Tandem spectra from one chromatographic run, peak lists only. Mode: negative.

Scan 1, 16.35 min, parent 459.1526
218.9852 / 4, 219.0100 / 6, 228.0679 / 2, 245.0912 / 100, 418.9997 / 3, 438.9998 / 3, 459.1521 / 28

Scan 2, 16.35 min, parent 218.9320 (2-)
129.8667 / 10, 132.9900 / 9, 142.8977 / 12, 143.8982 / 10, 154.9923 / 7, 158.8925 / 18, 159.8935 / 15, 160.8418 / 100, 170.9876 / 16, 171.0058 / 7, 174.9894 / 40, 175.0368 / 11, 178.9927 / 20, 190.9929 / 12, 198.9825 / 30, 198.9977 / 26, 201.8342 / 15, 202.8871 / 7

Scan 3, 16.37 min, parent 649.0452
60.9329 / 4, 154.8202 / 1, 213.0145 / 3, 301.7072 / 2, 347.0102 / 2, 387.0247 / 2, 435.0241 / 20, 521.0139 / 2, 578.3686 / 2, 580.0535 / 2, 629.0394 / 4, 649.0466 / 100

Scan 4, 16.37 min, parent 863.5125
120.1432 / 21, 178.8152 / 19, 213.0151 / 62, 218.1460 / 100, 238.8958 / 22, 435.0216 / 22, 678.9121 / 20, 791.0082 / 21, 809.3105 / 20

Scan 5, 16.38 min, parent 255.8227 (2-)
217.8507 / 2, 219.8456 / 100

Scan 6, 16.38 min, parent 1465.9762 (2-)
150.0993 / 11, 201.0541 / 14, 214.3561 / 13, 215.5439 / 39, 215.5696 / 100, 301.7041 / 21, 515.3724 / 14, 520.8066 / 13, 1041.8215 / 16, 1109.9773 / 14

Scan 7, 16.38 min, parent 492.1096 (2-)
60.4727 / 6, 60.8038 / 12, 85.1894 / 6, 126.9253 / 6, 184.8768 / 9, 202.8422 / 9, 202.8863 / 10, 215.5426 / 67, 215.5690 / 17, 217.8670 / 8, 220.8536 / 100, 229.1740 / 7, 239.9841 / 6, 246.2312 / 7, 301.7058 / 9, 456.1348 / 54, 472.9937 / 6, 492.1152 / 9

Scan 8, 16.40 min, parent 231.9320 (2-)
84.9379 / 22, 99.9250 / 86, 100.9328 / 35, 113.9408 / 9, 115.9200 / 56, 116.9279 / 46, 127.8696 / 41, 129.9356 / 28, 142.9438 / 32, 143.9516 / 42, 144.9232 / 23, 147.9467 / 16, 157.9313 / 10, 159.8597 / 10, 175.9417 / 100, 186.9342 / 49, 187.9420 / 62, 218.9243 / 9

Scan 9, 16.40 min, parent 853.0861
213.0152 / 26, 342.3364 / 21, 667.1348 / 20, 853.0842 / 100

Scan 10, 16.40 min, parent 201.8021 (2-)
141.8678 / 3, 158.8928 / 2, 159.8934 / 44, 160.8920 / 3, 164.8358 / 100, 166.8329 / 31, 201.8021 / 81, 215.9315 / 3, 219.8456 / 3

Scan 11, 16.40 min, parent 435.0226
130.0130 / 1, 162.8392 / 1, 199.7916 / 1, 215.9110 / 1, 215.9361 / 4, 304.7655 / 1, 306.9977 / 1, 327.0044 / 2, 347.0132 / 3, 395.0071 / 1, 405.0011 / 1, 415.0128 / 2, 435.0237 / 100

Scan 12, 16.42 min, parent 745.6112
84.9205 / 79, 249.8574 / 100, 352.8069 / 82

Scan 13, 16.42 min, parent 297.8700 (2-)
112.9849 / 2, 125.8732 / 3, 134.8946 / 3, 210.8927 / 3, 218.9732 / 6, 219.8457 / 48, 220.8538 / 2, 228.9037 / 5, 242.9198 / 3, 246.8695 / 19, 259.9001 / 2, 260.8852 / 29, 261.8931 / 100, 297.8697 / 3

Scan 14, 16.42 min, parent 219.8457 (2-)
60.9368 / 1, 125.8723 / 1, 129.8666 / 3, 143.8980 / 2, 158.8852 / 1, 159.8943 / 2, 160.8417 / 26, 160.8922 / 1, 161.8559 / 1, 166.8650 / 1, 177.9021 / 1, 184.8765 / 1, 187.8878 / 1, 201.8347 / 3, 201.8797 / 1, 202.8866 / 1, 219.8456 / 100

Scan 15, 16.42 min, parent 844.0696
271.9228 / 86, 290.2249 / 100, 735.1948 / 82

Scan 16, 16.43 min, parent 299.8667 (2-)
60.6459 / 3, 68.9949 / 5, 112.9848 / 18, 127.8704 / 2, 187.9419 / 5, 210.8930 / 3, 217.3841 / 10, 219.8457 / 22, 221.8429 / 44, 228.9028 / 4, 242.9182 / 4, 246.8693 / 8, 248.8662 / 21, 260.8855 / 13, 261.8931 / 47, 262.8820 / 24, 263.8903 / 100, 299.8683 / 4

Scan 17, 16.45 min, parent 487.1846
60.9366 / 7, 73.0398 / 73, 81.9274 / 4, 85.0398 / 9, 89.9879 / 4, 173.0580 / 9, 219.0961 / 4, 259.1070 / 100, 267.7860 / 4, 395.4425 / 4, 426.9875 / 5, 446.9967 / 4, 453.0253 / 4, 466.9868 / 5, 487.1836 / 73

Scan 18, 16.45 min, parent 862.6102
98.8836 / 52, 128.8354 / 41, 213.0149 / 48, 219.0789 / 100, 219.1036 / 79, 435.0266 / 44, 692.6017 / 45

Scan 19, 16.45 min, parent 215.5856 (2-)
61.9875 / 3, 122.8933 / 2, 125.8726 / 100, 126.8802 / 7, 127.8698 / 3, 128.9953 / 3, 157.8627 / 27, 166.9931 / 7, 170.8707 / 4, 182.8597 / 8, 194.9877 / 10, 195.0065 / 3, 219.0967 / 6

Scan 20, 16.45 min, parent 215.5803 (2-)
60.9370 / 3, 116.9949 / 2, 122.8937 / 3, 125.8726 / 100, 126.8804 / 7, 128.9950 / 4, 153.1271 / 2, 157.8627 / 27, 166.9923 / 8, 170.8706 / 5, 182.8578 / 7, 194.9875 / 13, 195.0063 / 3

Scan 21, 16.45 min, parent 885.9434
141.0391 / 36, 150.8767 / 35, 198.9669 / 32, 224.8807 / 32, 229.0746 / 36, 292.2474 / 36, 702.0049 / 50, 771.6506 / 39, 885.9372 / 100

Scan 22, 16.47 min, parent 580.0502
60.9354 / 2, 60.9386 / 1, 104.1223 / 1, 367.0353 / 9, 491.0472 / 2, 559.0326 / 2, 560.0412 / 3, 580.0508 / 100

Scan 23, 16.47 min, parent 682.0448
60.9553 / 4, 87.1036 / 4, 143.0110 / 23, 213.0145 / 43, 219.1053 / 20, 232.8499 / 4, 242.2671 / 5, 453.0338 / 100, 682.0433 / 57

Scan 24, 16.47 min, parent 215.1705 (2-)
60.5815 / 3, 116.9948 / 4, 122.8936 / 3, 125.8725 / 100, 126.8806 / 6, 128.9953 / 5, 147.0057 / 3, 153.1277 / 5, 157.8625 / 31, 159.0425 / 6, 166.9923 / 13, 170.8705 / 4, 182.8594 / 21, 194.9873 / 21, 195.0060 / 4, 197.1185 / 4, 219.0882 / 3, 219.1133 / 5

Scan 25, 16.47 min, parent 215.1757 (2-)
53.3089 / 2, 60.8635 / 5, 101.3306 / 2, 116.9947 / 3, 122.8931 / 4, 125.8726 / 100, 126.8806 / 7, 128.9949 / 6, 153.1280 / 3, 157.8627 / 25, 159.0424 / 5, 166.9928 / 12, 170.8706 / 4, 171.1011 / 3, 182.8601 / 22, 194.9875 / 21, 195.0068 / 6, 197.1177 / 5

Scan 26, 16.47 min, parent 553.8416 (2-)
60.8621 / 25, 61.9877 / 10, 69.6888 / 8, 99.9252 / 19, 118.7463 / 9, 118.9431 / 24, 122.4070 / 9, 144.9223 / 11, 146.9379 / 17, 158.9381 / 11, 162.9330 / 48, 187.9417 / 16, 215.2477 / 100, 215.2741 / 33, 236.8790 / 10, 290.8576 / 11, 298.4153 / 9, 301.7078 / 18

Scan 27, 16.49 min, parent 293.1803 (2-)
56.8294 / 1, 60.5816 / 1, 92.9947 / 1, 96.9592 / 52, 162.8385 / 2, 193.1600 / 1, 219.0969 / 4, 242.9869 / 2, 244.9830 / 2, 250.9431 / 2, 252.9882 / 5, 264.9906 / 1, 272.9987 / 4, 293.1800 / 100

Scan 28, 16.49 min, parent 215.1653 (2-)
60.9341 / 4, 61.9873 / 3, 116.9953 / 4, 122.8931 / 5, 125.8726 / 100, 126.8804 / 8, 128.9950 / 6, 153.1281 / 4, 157.8627 / 24, 159.0421 / 5, 166.9926 / 14, 170.8696 / 4, 182.8591 / 29, 187.0005 / 3, 194.9878 / 23, 195.0062 / 5, 215.1654 / 5, 219.0800 / 4

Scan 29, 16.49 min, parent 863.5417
60.9429 / 63, 96.9611 / 27, 136.9333 / 29, 213.0148 / 92, 492.0328 / 32, 710.9628 / 100

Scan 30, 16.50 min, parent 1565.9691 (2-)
215.3238 / 100, 250.3580 / 7, 548.1432 / 8, 590.0536 / 9, 679.7189 / 9, 726.3229 / 8, 791.4167 / 8

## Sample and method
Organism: Danio rerio
Acquired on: Thermo Q Exactive HF-X Orbitrap
Study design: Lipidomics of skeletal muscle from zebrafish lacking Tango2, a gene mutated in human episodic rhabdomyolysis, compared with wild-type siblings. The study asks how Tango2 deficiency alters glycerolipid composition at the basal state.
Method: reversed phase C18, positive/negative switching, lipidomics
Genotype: tango2 mutant
Material: muscle
Time: 4 weeks
Run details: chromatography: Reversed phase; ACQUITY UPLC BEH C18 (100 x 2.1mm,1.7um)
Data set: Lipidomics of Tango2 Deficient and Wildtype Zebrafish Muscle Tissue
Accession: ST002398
